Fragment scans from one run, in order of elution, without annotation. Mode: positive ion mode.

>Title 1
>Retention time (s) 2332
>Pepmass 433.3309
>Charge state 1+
        mz     Height
   85.0910         34
   99.0811         16
  127.0451         62
  141.0460         66
  148.9825          9
  275.0580         94
  287.9559          4
  289.1013        100
  293.1252         21
  307.1383         22
  320.8416          4
  322.9090          4
$$$$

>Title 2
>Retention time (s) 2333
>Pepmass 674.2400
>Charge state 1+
        mz     Height
  223.0697          7
  225.0533          8
  355.0955          9
  356.0922         13
  357.0151         44
  358.1452         21
  359.1025         27
  371.0950          4
  372.1556         11
  373.0630         35
  374.1932         22
  375.0947         21
  447.0043         18
  448.0936          9
  449.1437         20
  578.9664          3
  581.0151         10
  595.3240          4
  596.9974        100
  597.7823          3
  611.2310         17
  655.6690          4
  656.5854          6
  657.4120          6
$$$$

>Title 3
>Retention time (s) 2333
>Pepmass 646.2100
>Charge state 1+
        mz     Height
  223.0524          4
  224.0793          3
  225.0076          6
  355.1175          5
  356.0952          3
  357.0624         16
  358.0453          7
  359.0649          8
  371.1795          4
  372.1635          5
  373.0892         21
  374.0940          9
  375.0987         12
  447.1427          9
  448.1977          5
  449.1825         13
  581.2119          5
  595.2980          6
  597.0806        100
  611.2053         17
$$$$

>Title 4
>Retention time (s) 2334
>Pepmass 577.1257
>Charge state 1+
        mz     Height
  163.1280          9
  177.0388          7
  195.1014         10
  197.1247         11
  219.1202          7
  220.9808         80
  239.2437         13
  247.2964          7
  265.2881         19
  267.2556          8
  280.9638         52
  319.2423          9
  320.8949          6
  340.8872         15
  355.0518        100
  371.0690         29
  383.2632          6
  415.0289         42
  416.2089          8
  445.1808         24
  447.4721         10
  479.0309         14
  483.2936          7
  489.1905         28
  501.1668          7
  503.4171         11
  507.4602          7
  517.4626         25
  519.1821         11
  529.9753          8
  531.5864          9
  532.7867         14
  558.5112         16
  559.4906         82
  560.3573         24
  568.4727         10
$$$$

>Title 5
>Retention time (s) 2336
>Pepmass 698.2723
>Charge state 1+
        mz     Height
  199.1832          6
  207.0438          5
  295.0935         22
  318.1291         11
  335.2219         16
  347.1917         27
  364.1841         33
  369.0659         15
  385.1244          5
  386.1121          8
  443.1925          7
  452.3116          5
  461.2592          4
  480.2689        100
  491.2470          6
  505.1656          9
  513.4946          6
  515.5053          5
  517.6522          7
  533.1398          4
  536.4290          6
  557.6116          8
  568.3985          4
  574.5226          8
  593.2530          9
  600.5787         35
  617.4704          7
  635.3431         19
  637.7635          5
  638.5953          6
  639.4529         22
  653.4273         27
  654.9425         10
  656.4795          8
  680.4322         41
  681.3177         14
$$$$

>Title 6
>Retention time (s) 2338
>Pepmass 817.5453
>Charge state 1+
        mz     Height
  122.0813          7
  181.7931          6
  184.0731        100
  185.0782          9
  195.0027         10
  215.1436          6
  219.1744         12
  293.7876          6
  310.1487          8
  426.9977          7
  481.2388          9
  632.5701         18
$$$$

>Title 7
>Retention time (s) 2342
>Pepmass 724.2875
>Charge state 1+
        mz     Height
  184.0913         17
  355.1951         10
  361.2652         30
  364.3013         97
  365.3813         41
  366.4022         21
  386.3617         21
  390.3806         21
  421.3411         10
  431.3440         11
  451.3802         11
  463.4761         11
  477.2550         16
  521.4922         14
  534.5895         22
  539.4486         58
  567.4508         11
  583.5204         54
  593.2454         20
  615.6110         11
  621.6470         11
  626.5793         27
  633.4374         14
  637.1322         27
  643.6150         18
  648.2539         19
  661.4475         36
  664.5428         19
  665.5745         27
  666.7581         14
  677.6371         14
  679.4985         61
  689.1422         12
  705.8401         18
  706.5350        100
  707.5399         29
$$$$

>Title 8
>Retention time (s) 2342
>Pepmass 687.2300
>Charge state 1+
        mz     Height
  265.1032         12
  311.1049          8
  341.9524         12
  343.0626         16
  355.0316         19
  356.0575         18
  357.1004         19
  357.9513         15
  371.0824         13
  372.1177          8
  429.1953         24
  430.1316         53
  431.0838         59
  432.0574        100
  441.3172          8
  470.9529          9
  493.1648          7
  507.9998         10
  509.4157          6
  521.2060          6
  522.1729         13
  539.3337          7
  540.1820         11
  546.4814          6
  551.9432         10
  577.8728         13
  589.3775          8
  610.2635         18
  626.3934          9
  627.5871          7
  629.3900         18
  642.3871          9
  652.1310         10
  655.1901          8
  668.8561         40
  669.6801         25
$$$$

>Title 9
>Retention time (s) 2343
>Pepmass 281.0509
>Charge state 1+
        mz     Height
  104.9947         11
  109.1351          5
  113.0162          3
  123.1067          7
  151.1438          5
  169.1553          3
  185.1972          4
  193.0650          3
  197.0629          4
  207.1998          6
  217.2066          6
  221.0817         30
  223.1497          8
  225.1992          5
  227.2387          3
  235.2662         13
  239.1339         10
  245.2118         19
  246.2194          5
  253.1516          7
  262.2354          3
  263.2413        100
  264.2090          7
$$$$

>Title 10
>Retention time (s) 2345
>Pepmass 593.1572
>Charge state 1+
        mz     Height
  163.0062          4
  195.0019          9
  267.1608          6
  281.0673          7
  295.0358          4
  309.2345          5
  326.9662          4
  355.0399        100
  371.1383         32
  399.3337         14
  401.2005          8
  407.1417          4
  433.3709          4
  459.4390          5
  461.3988          7
  477.1487          8
  488.7393         10
  489.3836          4
  490.4655          4
  491.3628          5
  499.3731          4
  505.1545         10
  519.3453          5
  529.6169          4
  530.4089          5
  532.6671          5
  533.4042         19
  535.3401          8
  537.2441          9
  547.3662         12
  549.1268         13
  557.5137          9
  574.5672         17
  575.4429         39
  576.2707         21
  577.0965         14
$$$$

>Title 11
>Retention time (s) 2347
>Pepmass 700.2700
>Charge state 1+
        mz     Height
  184.0302        100
  223.0985         13
  296.2561          8
  297.1666         20
  335.1362         16
  337.3801          8
  351.1904         11
  364.3248         16
  371.1995         10
  399.2503          9
  415.1215         10
  426.4717          8
  427.3261         11
  445.3021          8
  459.6612         12
  505.2051         14
  558.3604         12
  559.7939         25
  567.4890          8
  568.4256         11
  577.2701         11
  593.2837          9
  595.1013         18
  602.4502         11
  609.2412         20
  624.3262         10
  637.5433         20
  639.2217          8
  641.4550         30
  643.7289         14
  654.7002         16
  655.4388         16
  665.6518         32
  682.0468         15
  682.7337         31
  683.3859         33
$$$$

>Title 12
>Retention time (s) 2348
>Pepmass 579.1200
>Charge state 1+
        mz     Height
  199.1511         19
  221.0739         49
  222.9962         26
  239.2168         19
  266.2346         12
  281.0089         30
  283.0940         26
  299.1391         11
  309.2191          9
  333.2753          9
  341.1874         12
  355.1339         59
  356.1211         20
  357.0194         58
  373.0979          8
  416.0446          8
  417.0107         25
  431.1616          8
  447.2628         20
  463.0684         10
  474.9331         20
  481.3174          9
  489.0579         18
  490.9792         52
  503.3603         24
  518.6077          9
  519.2805         16
  521.2758         44
  523.2385         17
  533.9547         25
  534.7582         11
  542.9717          9
  560.6076         22
  561.4606         75
  562.3954         20
  563.1379        100
$$$$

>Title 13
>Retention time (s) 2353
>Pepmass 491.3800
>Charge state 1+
        mz     Height
  402.0244          4
  403.0247         28
  403.9992          5
  415.2957          3
  428.4294          5
  431.3202          6
  433.3745          4
  445.5096         11
  446.3592        100
  473.5473         21
$$$$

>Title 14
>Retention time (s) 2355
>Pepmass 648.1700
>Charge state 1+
        mz     Height
  357.1754          8
  359.2353         14
  360.2192          9
  361.2093          9
  373.1996         11
  374.1630         11
  375.1060         25
  376.1271          9
  377.2737          7
  449.1782         19
  451.2612          9
  583.0463          6
  585.4404          6
  597.6421          6
  599.1158        100
  603.4852          7
  613.1790         19
  629.8113          9
  630.6663         15
$$$$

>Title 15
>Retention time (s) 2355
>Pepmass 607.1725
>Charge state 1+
        mz     Height
   95.0856          6
  109.1013          4
  149.0448         18
  163.0603        100
  167.0550          3
  181.0709         27
  184.0729          3
  221.0839          7
  225.0427         18
  237.0790         53
  241.0376          5
  281.0511         20
  297.0454          3
  299.0617         27
  311.0980         21
  341.0178          3
  359.0289          5
$$$$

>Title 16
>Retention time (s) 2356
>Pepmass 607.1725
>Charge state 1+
        mz     Height
  133.0085          9
  163.0031         84
  207.0053          4
  237.0147        100
  266.2160          4
  281.0180          6
  311.0670         82
  355.1143          4
  385.1037         90
  429.1748          4
  549.5758          4
  588.5004          4
  589.5953          8
$$$$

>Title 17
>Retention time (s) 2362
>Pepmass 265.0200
        mz     Height
  109.1095          3
  130.9803          5
  136.0043          4
  148.9671         13
  151.0680          6
  155.0550          6
  177.0759          5
  183.0589          6
  189.1448          9
  191.1351          6
  195.1794          3
  203.2061          6
  205.1501         20
  207.1733          5
  209.2181          5
  219.0605          7
  222.9688         19
  223.9648          3
  229.2511         11
  237.1850          6
  246.1180          8
  247.1262        100
$$$$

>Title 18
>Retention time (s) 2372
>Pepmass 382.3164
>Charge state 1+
        mz     Height
  103.0970        100
  175.0831         51
  319.2993          4
  337.2366         25
  364.2945         14
  365.3027          4
$$$$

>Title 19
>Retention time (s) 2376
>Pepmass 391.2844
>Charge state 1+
        mz     Height
   71.1055         13
  113.0922         36
  148.9843        100
  166.9988         21
  261.0986         23
  279.1196         88
  279.8148          5
  373.2967          8
  391.2854          5
$$$$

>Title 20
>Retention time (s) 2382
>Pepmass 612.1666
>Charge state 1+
        mz     Height
  113.1084          3
  149.0444         23
  194.0557          3
  214.1410          3
  221.0843         36
  222.0851          6
  223.0810         12
  239.0942         11
  241.0898          5
  281.0505         15
  283.0476         10
  285.0087         22
  286.0072          7
  287.0060         23
  294.8666          3
  299.0619         16
  300.0604          5
  301.0613         11
  309.8825          3
  318.9915          3
  346.9695          6
  355.0692         65
  356.0695         41
  357.0674        100
  399.7940          4
  402.9807         18
  406.4240          4
  417.0339         11
  420.9966          7
  491.7524          3
$$$$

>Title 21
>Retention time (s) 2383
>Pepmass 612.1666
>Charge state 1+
        mz     Height
  281.0228         30
  283.0330          3
  297.0652         39
  298.9654         15
  355.0777         44
  356.0405         23
  357.0481         53
  371.1458          7
  373.0777          9
  505.2007          6
  579.1424          5
  593.2251          5
  594.9843        100
  595.6931          3
$$$$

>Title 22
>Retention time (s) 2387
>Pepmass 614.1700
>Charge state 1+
        mz     Height
  281.0070         12
  282.0142         10
  282.9836         16
  297.0732         15
  298.0913         10
  299.0312         23
  299.9265          4
  300.9516          5
  355.1384          4
  357.0692         20
  358.0281          4
  359.1600          7
  373.0675          5
  375.1537          7
  551.4075          5
  579.1926          3
  594.9861          3
  595.8283          6
  597.0032        100
$$$$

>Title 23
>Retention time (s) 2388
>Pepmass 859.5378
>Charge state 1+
        mz     Height
  269.2144          5
  313.3070          8
  343.3077          5
  599.5269        100
  673.5973          3
  674.5377         28
  772.5692         11
  841.3800          7
$$$$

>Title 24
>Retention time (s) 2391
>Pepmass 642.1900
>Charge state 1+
        mz     Height
  207.0024          5
  223.0841         18
  281.0292         26
  281.9949         15
  282.9836         22
  297.1244         24
  298.1921         11
  299.0769         30
  300.2079          3
  301.1017          5
  355.0687         45
  355.9901          3
  357.0485          9
  371.0845         48
  372.1661          5
  373.1483          7
  375.0869          7
  429.1913          3
  445.1281         24
  577.0729          7
  579.2658          8
  592.0648          5
  593.1271        100
  596.3643         13
  597.1788         35
  607.2062         19
  624.3606          4
$$$$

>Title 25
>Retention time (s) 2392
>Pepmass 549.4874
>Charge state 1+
        mz     Height
  121.1281          2
  123.0494          4
  135.0341          4
  137.0392          3
  139.0297          1
  149.0413          2
  163.0968          1
  165.1750          1
  211.1496          2
  219.1203          6
  221.1490          2
  237.1515         27
  237.9561          1
  239.1599         18
  247.2038          1
  257.2895          1
  265.2293          2
  293.2077          4
  313.2602          2
  460.9498          3
  462.0630          1
  475.4231          5
  493.4588          1
  504.3643          1
  531.4155          3
  549.4919        100
$$$$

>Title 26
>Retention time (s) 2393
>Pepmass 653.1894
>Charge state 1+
        mz     Height
  195.1338         13
  221.1067         10
  241.1352          6
  249.1194          8
  309.1957          5
  323.1593          5
  325.3961          6
  341.3733         14
  342.3498          8
  353.2285         12
  369.2529         12
  391.1641         19
  447.2035        100
  468.4344          7
  485.2461          5
  521.8933          5
  523.2649          6
  532.5690          6
  536.4952          5
  560.5770          7
  571.5737          9
  572.4083          9
  579.3103          6
  589.4480          8
  590.5811         14
  593.4924          8
  594.8566          9
  595.4996         15
  597.3566         20
  607.5563          5
  608.4735         16
  617.4434          7
  635.1591         50
  637.0353         24
  637.8828          6
  644.1786          5
$$$$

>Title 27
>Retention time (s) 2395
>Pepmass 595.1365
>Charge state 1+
        mz     Height
  141.1183          4
  184.0456         20
  185.1281          5
  195.1019          7
  206.1847          5
  281.1691          4
  297.1035          5
  311.3519          3
  337.3701          6
  355.2238          6
  356.1872          8
  389.2144          3
  391.3408          4
  393.3495          7
  409.2551          7
  415.3469          3
  441.3193          4
  464.3672          3
  479.5533          6
  485.3039          3
  488.0739          4
  497.4536          5
  513.5854          7
  531.5355          9
  532.6689          3
  535.3103         17
  537.2993          4
  549.5552          6
  550.4942         21
  553.3458          4
  559.5652          4
  565.2267          6
  574.8145          3
  576.4778        100
  577.4952         98
  578.4791         16
$$$$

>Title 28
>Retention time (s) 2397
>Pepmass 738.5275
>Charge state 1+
        mz     Height
  199.0664         13
  267.2311          6
  302.2991          7
  313.2824         20
  364.3424          6
  375.3265         24
  405.4946          7
  479.4199         10
  482.2518          8
  489.4526          7
  503.3143          7
  549.4351         10
  553.5674         30
  566.4092         17
  585.5009         11
  597.5576        100
  598.3915         13
  601.6108          7
  612.0966          7
  623.5834         13
  633.6896         12
  638.4100          8
  641.5195         10
  647.5864          7
  649.6047         10
  651.4482          6
  657.6134          9
  675.5718         35
  678.5256         11
  679.3912          9
  680.5345         19
  693.4263         58
  695.7758          9
  720.5901         75
  721.4868         13
  729.4884          7
$$$$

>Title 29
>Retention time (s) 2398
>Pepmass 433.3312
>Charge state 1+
        mz     Height
   85.1049         24
   99.1028         10
  127.0643         44
  141.0744         55
  148.9818         12
  275.1083        100
  289.1116         86
  293.2136         14
  307.1678         12
  320.9934          5
  322.9881          3
$$$$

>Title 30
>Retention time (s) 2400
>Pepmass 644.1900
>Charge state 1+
        mz     Height
  207.0895          3
  222.9366          9
  225.1786          6
  281.0343         10
  282.1212         11
  283.1458         24
  284.1662          5
  285.0516          7
  297.0993         11
  299.0584         35
  300.0625         11
  301.1553         12
  303.0078          4
  355.1365         11
  356.1304         15
  357.0702         34
  357.8941          7
  359.0964          7
  371.1612         20
  372.0699          9
  373.0980         36
  375.0913          5
  445.2400          9
  446.1723          5
  447.2201         18
  579.2425          7
  581.2252          5
  593.1420          3
  595.1127        100
  598.3298         10
  599.1768         40
  607.4852          3
  609.2032         17
  625.5903          8
  626.5543         13
  627.5565          5
$$$$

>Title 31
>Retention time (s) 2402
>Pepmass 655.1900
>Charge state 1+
        mz     Height
  265.2004         10
  267.2354         10
  283.2982         12
  341.3656         19
  369.3210         16
  371.3773         20
  415.9741         12
  417.0525         11
  448.2396         12
  461.0552         20
  489.6848         10
  504.1837         27
  506.1378         12
  517.5713          9
  524.1523          9
  543.4419          8
  550.1144         31
  560.1927          8
  563.0292          9
  564.7137         13
  573.5283          9
  579.4163         12
  581.5237          9
  591.3211         10
  592.4464         26
  595.5486         17
  596.4977         11
  597.4620         23
  610.3843         25
  618.4753         11
  619.3691         10
  620.2777         15
  623.2633          9
  636.6337         19
  637.4962        100
  638.4368         29
$$$$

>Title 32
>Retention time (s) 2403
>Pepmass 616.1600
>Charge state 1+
        mz     Height
  281.0901          6
  282.0791          9
  283.0796         15
  284.0660          7
  285.0313          4
  291.2265          3
  297.1505          7
  298.2138         10
  299.1297         23
  300.0984          7
  301.0976         19
  302.0158          6
  321.2929          3
  357.1925          8
  358.0934          4
  359.1536          6
  375.1262          4
  535.4631          5
  543.0825          3
  552.5969          3
  553.3650          7
  557.4294          4
  571.4029          5
  581.3807          4
  597.5056         17
  598.4850         40
  599.1791        100
$$$$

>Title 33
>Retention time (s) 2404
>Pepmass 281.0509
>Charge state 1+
        mz     Height
  105.0728          6
  151.1799          7
  181.1104          3
  185.0432          3
  193.0673          3
  206.8865          7
  209.1821          8
  221.1347         35
  222.0114          4
  223.2784          6
  245.2856         20
  249.2902          4
  251.2291          6
  262.1406          6
  263.2029        100
  264.3109          4
  265.0607          5
$$$$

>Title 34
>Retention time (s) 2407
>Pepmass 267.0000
        mz     Height
   95.0865          2
   98.9841          5
  107.0865          2
  108.8799          1
  116.9682          2
  123.0811          3
  136.1725          1
  169.0862          4
  175.0550          1
  187.9447          1
  225.1221          1
  249.1617          2
  250.9675          3
  267.0011        100
$$$$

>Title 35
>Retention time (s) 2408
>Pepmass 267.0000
        mz     Height
  109.0783          4
  123.1023         14
  135.0382          4
  138.1396          4
  139.0338          3
  154.9797         13
  165.0916          4
  167.0592          7
  169.0002         27
  191.1924          4
  193.2029         13
  203.2248          8
  205.8922          4
  207.1346         12
  209.1066         11
  211.0852         21
  219.2068          4
  221.1853         16
  225.1200          7
  231.1643         21
  239.1493          4
  248.1844          9
  249.1758        100
  250.2754          6
$$$$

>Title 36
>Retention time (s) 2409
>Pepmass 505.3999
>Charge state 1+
        mz     Height
  165.0668          5
  174.1310         11
  183.1378          4
  192.1258          4
  221.0134         10
  223.1827          7
  281.0907         29
  282.0861         15
  283.0611         50
  284.0605          5
  301.1406          7
  343.0262         11
  346.4012          6
  350.1705          4
  359.1037          5
  379.3499          7
  391.1714          4
  401.0576          5
  405.9066          8
  414.9452          9
  416.0886          6
  417.0873         27
  418.0673          7
  430.7897          4
  433.2274          5
  442.3823         14
  445.4485         15
  447.2993         23
  451.3730          4
  460.2262         83
  461.4059          6
  471.2975          6
  473.0728          8
  487.3740        100
  488.3638         30
  489.1549         38
$$$$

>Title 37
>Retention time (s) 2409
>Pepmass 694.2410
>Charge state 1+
        mz     Height
  100.1120         36
  110.0057          5
  184.0734         21
  192.9781          4
  252.8658          4
  258.8048          4
  335.8168          4
  351.8725          4
  422.6626          5
  542.0085          5
  588.7819          5
  621.3467        100
  634.0820          6
$$$$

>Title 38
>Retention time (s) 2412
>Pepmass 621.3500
        mz     Height
  161.0528          5
  225.0253         19
  229.0525         11
  239.0522         16
  281.1167          5
  295.1681          4
  337.1933         15
  351.2045          4
  415.2026        100
  416.2641          9
  509.2065          5
  565.2932         31
$$$$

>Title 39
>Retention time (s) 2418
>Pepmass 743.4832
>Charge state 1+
        mz     Height
  194.9354        100
  487.3489          3
  549.5145         76
  571.4917         95
  589.5616          9
  725.6725          4
$$$$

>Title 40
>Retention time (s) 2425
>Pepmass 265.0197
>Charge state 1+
        mz     Height
  111.1518          5
  127.0544          3
  135.1272          3
  137.1092          5
  149.1392          9
  151.1714          6
  152.9772          4
  167.1017          6
  169.1331          4
  177.1861          5
  189.2103          4
  191.1395          3
  195.1089          4
  206.0673          5
  207.2634         10
  209.2513          9
  219.1887          8
  221.1850          6
  223.0957          7
  229.2496         10
  247.0957        100
  248.0866         16
$$$$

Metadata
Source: Mus musculus
Mass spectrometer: LTQ Orbitrap Velos
Preparation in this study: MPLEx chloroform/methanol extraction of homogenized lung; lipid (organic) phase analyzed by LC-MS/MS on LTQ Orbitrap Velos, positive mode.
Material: lung
Method: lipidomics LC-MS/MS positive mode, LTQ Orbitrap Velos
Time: 7 days
Project: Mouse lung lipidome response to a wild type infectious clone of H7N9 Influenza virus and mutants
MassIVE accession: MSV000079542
